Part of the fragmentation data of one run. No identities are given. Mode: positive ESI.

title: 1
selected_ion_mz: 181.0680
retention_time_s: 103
m_z: [139.968,148.976,159.969,162.961]
RelativeIntensity: [0.508,0.571,1.000,0.666]

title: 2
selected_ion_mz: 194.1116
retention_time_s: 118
m_z: [80.946,135.044,152.946,169.970]
RelativeIntensity: [0.292,0.969,1.000,0.354]

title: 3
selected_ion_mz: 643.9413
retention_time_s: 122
m_z: [83.020,335.913,485.835,495.903,506.893,516.984,551.882,580.958,588.797,592.774,616.783,623.767]
RelativeIntensity: [0.971,0.828,0.714,0.543,0.743,0.686,0.942,0.571,0.828,0.657,0.714,1.000]

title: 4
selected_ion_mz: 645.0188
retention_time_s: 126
m_z: [175.032,336.800,376.826,438.753,440.842,452.823,529.306,542.943,556.751,572.832,603.554,613.743,635.051]
RelativeIntensity: [0.714,0.643,0.881,0.810,0.810,0.381,0.500,0.786,0.405,0.524,1.000,0.833,0.381]

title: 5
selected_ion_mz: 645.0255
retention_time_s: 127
m_z: [296.993,460.942,463.882,499.766,512.729,545.907,582.924,589.069,591.028,643.174]
RelativeIntensity: [0.489,0.511,0.711,0.400,0.444,1.000,0.422,0.555,0.889,0.422]

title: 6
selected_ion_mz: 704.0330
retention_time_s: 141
m_z: [82.943,229.117,258.111,310.937,370.957,498.851,571.005,596.809,603.722,644.010,645.018,646.015,652.337,673.048]
RelativeIntensity: [0.055,0.056,0.053,0.051,0.044,0.044,0.078,0.056,0.049,1.000,0.136,0.145,0.049,0.044]

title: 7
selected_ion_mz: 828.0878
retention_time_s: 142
m_z: [129.102,201.081,226.116,635.743,690.776,738.291,745.880,746.037,810.920,819.039,821.484,824.200,825.434,828.088]
RelativeIntensity: [0.457,0.207,0.240,0.192,0.207,0.212,0.212,0.183,0.269,0.231,0.212,0.188,0.207,1.000]

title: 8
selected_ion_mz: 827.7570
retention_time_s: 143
m_z: [143.050,205.094,532.341,543.245,556.318,644.004,745.639,769.590,773.902,774.663,793.806,810.941,818.940,827.753]
RelativeIntensity: [0.280,0.343,0.280,0.280,0.287,0.559,0.364,0.301,0.294,0.329,0.301,0.350,0.287,1.000]

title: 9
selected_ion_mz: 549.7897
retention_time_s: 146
m_z: [86.094,110.069,143.053,159.088,175.121,275.276,297.154,301.195,312.146,324.155,437.466,478.962,540.769,549.788]
RelativeIntensity: [0.037,0.104,0.042,0.059,0.049,0.037,0.064,0.035,0.037,0.063,0.032,0.033,0.032,1.000]

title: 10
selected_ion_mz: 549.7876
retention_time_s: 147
m_z: [95.986,110.069,170.055,175.118,271.175,285.147,289.108,296.149,297.154,306.131,324.145,453.181,524.274,549.787]
RelativeIntensity: [0.020,0.103,0.027,0.059,0.035,0.019,0.019,0.078,0.032,0.028,0.027,0.017,0.018,1.000]

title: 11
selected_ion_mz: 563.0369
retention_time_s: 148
m_z: [83.019,292.946,293.013,294.013,295.007,309.978,315.003,413.957,427.070,450.913,473.978,559.350,560.763,561.279]
RelativeIntensity: [0.039,0.053,1.000,0.103,0.144,0.038,0.039,0.074,0.041,0.038,0.038,0.046,0.045,0.084]

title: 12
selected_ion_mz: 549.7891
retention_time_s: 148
m_z: [110.070,138.064,139.064,165.078,171.073,175.114,176.115,192.099,296.149,325.146,340.126,411.267,500.171,549.788]
RelativeIntensity: [0.256,0.169,0.066,0.068,0.059,0.098,0.064,0.068,0.272,0.068,0.073,0.059,0.070,1.000]

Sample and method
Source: Homo sapiens
Acquired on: maXis
Study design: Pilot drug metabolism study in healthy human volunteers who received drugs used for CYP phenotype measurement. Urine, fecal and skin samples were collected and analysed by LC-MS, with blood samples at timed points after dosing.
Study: DrugMetabolism
